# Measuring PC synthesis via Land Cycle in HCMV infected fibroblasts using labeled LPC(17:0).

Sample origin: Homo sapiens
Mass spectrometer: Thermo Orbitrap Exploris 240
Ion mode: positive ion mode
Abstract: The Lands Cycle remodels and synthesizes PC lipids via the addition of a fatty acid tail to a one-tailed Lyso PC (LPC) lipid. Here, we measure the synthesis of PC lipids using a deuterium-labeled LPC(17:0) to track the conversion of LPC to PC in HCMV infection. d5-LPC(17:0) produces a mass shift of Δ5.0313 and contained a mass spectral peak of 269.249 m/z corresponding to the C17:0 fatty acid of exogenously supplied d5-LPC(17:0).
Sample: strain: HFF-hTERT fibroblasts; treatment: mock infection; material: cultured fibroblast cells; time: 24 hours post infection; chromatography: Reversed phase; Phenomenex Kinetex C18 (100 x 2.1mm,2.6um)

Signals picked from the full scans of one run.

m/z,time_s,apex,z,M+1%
883.715,729,2.2e5,1,69
936.801,729,1.2e5,1,79
747.605,729,1.1e5,-,-
952.824,729,6.5e4,-,-
429.145,729,6.1e4,-,-
904.833,730,6.9e5,1,81
942.848,730,5.2e5,1,71
829.801,730,2.6e5,1,56
913.895,730,2.0e5,1,70
938.898,730,1.9e5,-,-
299.062,730,1.2e5,-,-
1020.896,730,1.2e5,1,70
1034.910,730,1.2e5,1,67
748.609,730,9.1e4,-,-
834.757,730,8.6e4,-,-
425.174,730,7.0e4,-,-
506.420,730,6.4e4,-,-
470.369,730,5.8e4,-,-
894.842,731,7.2e5,1,54
912.801,731,5.5e5,-,-
866.818,731,3.7e5,-,-
996.895,731,2.8e5,1,79
517.446,731,9.7e4,-,-
569.366,731,9.5e4,-,-
974.817,731,6.8e4,-,-
888.747,731,5.9e4,-,-
454.397,731,5.9e4,-,-
845.699,731,1.0e5,1,53
913.805,733,3.2e5,-,-
917.757,733,1.4e5,1,64
613.182,733,8.3e4,-,-
277.180,733,6.6e4,-,-
979.934,734,8.6e4,-,-
713.563,734,7.3e4,-,-
734.681,734,8.8e4,-,-
893.757,735,7.9e5,1,73
692.634,735,6.7e5,-,-
930.848,735,3.3e5,-,-
860.772,735,2.4e5,1,67
698.593,735,2.2e5,1,32
923.729,735,1.3e5,1,46
762.712,735,1.1e5,1,66
551.503,735,5.5e4,-,-
939.910,736,8.0e5,1,64
925.894,736,1.4e5,1,81
680.634,736,1.3e5,1,44
909.731,736,1.2e5,1,68
685.590,736,1.0e5,1,60
897.864,736,1.0e5,1,54
977.926,736,3.7e5,1,63
871.715,736,2.6e5,1,48
1480.325,736,1.9e5,1,119
938.817,736,1.5e5,1,80
764.728,736,1.4e5,1,41
1250.176,736,8.7e4,-,-
1322.175,736,8.0e4,1,130
940.719,736,7.2e4,-,-
675.554,736,6.2e4,-,-
725.366,736,5.8e4,-,-
1897.742,737,1.2e5,-,-
642.618,738,6.1e5,1,43
1272.158,738,5.1e5,1,87
1267.203,738,2.7e5,1,118
712.696,738,2.6e5,1,48
684.665,738,1.3e5,1,46
1352.301,738,1.0e5,-,-
910.788,738,6.9e4,-,-
663.548,738,9.5e4,-,-
718.650,739,4.7e5,1,67
802.744,739,2.8e5,1,76
723.605,739,1.8e5,1,54
1298.174,739,3.2e5,1,102
1293.218,739,2.4e5,1,79
964.913,739,1.6e5,-,-
1506.341,739,1.3e5,1,105
498.400,739,1.3e5,-,-
990.930,739,1.1e5,-,-
1721.466,739,8.7e4,1,135
537.535,739,7.0e4,-,-
506.420,739,6.5e4,-,-
660.614,739,6.1e4,-,-
886.788,740,4.8e5,1,67
897.731,740,2.8e5,1,58
884.767,740,1.2e5,-,-
966.734,740,1.0e5,-,-
1035.914,741,8.4e4,-,-
968.937,741,1.2e5,-,-
577.519,741,1.0e5,-,-
762.219,741,9.1e4,-,-
531.461,741,7.8e4,-,-
1725.465,741,6.7e4,-,-
790.559,741,6.2e4,-,-
710.681,742,7.5e5,1,57
689.563,742,3.5e5,1,46
950.816,742,2.7e5,1,80
724.697,742,2.7e5,1,52
750.712,742,1.2e5,-,-
735.559,742,8.2e4,-,-
1020.955,742,7.8e4,-,-
467.262,742,7.7e4,-,-
